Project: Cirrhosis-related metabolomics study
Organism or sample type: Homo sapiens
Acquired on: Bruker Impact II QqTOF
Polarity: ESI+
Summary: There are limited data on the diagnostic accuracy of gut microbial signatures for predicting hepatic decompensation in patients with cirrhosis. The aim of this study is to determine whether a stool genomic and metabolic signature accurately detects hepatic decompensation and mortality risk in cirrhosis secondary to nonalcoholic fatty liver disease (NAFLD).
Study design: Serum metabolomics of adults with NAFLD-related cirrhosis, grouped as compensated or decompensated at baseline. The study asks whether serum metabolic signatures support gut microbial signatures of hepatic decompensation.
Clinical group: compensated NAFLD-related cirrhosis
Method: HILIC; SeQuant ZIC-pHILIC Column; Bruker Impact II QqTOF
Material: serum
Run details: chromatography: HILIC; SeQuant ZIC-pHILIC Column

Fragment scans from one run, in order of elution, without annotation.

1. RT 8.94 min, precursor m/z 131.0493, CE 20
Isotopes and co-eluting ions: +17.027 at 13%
103.0549:100

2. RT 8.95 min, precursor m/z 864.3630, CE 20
120.0815:10;
166.0865:100;
167.0905:9;
177.0871:13;
324.1547:7;
698.7844:23;
699.2896:20;
699.7915:7;
781.3315:11;
781.8306:13

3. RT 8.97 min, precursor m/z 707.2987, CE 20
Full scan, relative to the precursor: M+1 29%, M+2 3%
90.0556:8;
120.0813:66;
121.0841:11;
177.0878:90;
178.0906:10;
184.0734:67;
185.0770:12;
324.1546:22;
382.1743:9;
497.1976:10;
654.2700:13;
654.7654:15;
698.7879:100;
699.2884:84;
699.7914:37;
700.2900:18;
704.5720:38;
705.5859:21

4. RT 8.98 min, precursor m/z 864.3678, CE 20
120.0807:14;
166.0867:100;
167.0896:15;
177.0880:16;
698.7883:30;
699.2917:21;
699.7915:10;
781.3341:18;
781.8207:11;
781.8386:16;
782.3242:11

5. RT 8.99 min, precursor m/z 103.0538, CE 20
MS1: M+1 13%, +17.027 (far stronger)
77.0380:66;
103.0541:100

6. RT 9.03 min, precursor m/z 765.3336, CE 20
70.0647:3;
116.0708:100;
117.0745:6;
184.0748:2;
762.5879:2

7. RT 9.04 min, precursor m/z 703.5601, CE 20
120.0810:12;
177.0872:19;
184.0738:100;
185.0777:4;
324.1554:7;
654.2637:4;
689.7814:3;
698.7864:34;
699.2902:17;
699.7883:4;
701.5589:9

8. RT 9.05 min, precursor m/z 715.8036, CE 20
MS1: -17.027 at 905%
120.0816:27;
177.0877:60;
184.0736:11;
324.1546:17;
654.2658:9;
654.7703:9;
698.7885:100;
699.2898:78;
699.7910:27;
700.2879:10

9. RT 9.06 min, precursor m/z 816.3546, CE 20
70.0653:3;
116.0710:100;
117.0743:6;
231.1331:2

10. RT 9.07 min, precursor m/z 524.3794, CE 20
104.1073:54;
116.0716:33;
184.0728:55;
522.3566:34;
524.3726:100

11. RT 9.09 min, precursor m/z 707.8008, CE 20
120.0812:51;
121.0858:6;
177.0874:72;
184.0733:13;
235.1082:6;
324.1561:18;
382.1733:6;
497.1998:6;
610.7444:6;
611.2430:7;
654.2660:10;
654.7683:9;
690.2827:7;
698.7870:100;
699.2883:79;
699.7926:34;
700.2912:11;
705.5895:6

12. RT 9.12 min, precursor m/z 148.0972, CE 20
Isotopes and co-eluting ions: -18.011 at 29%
74.0236:100
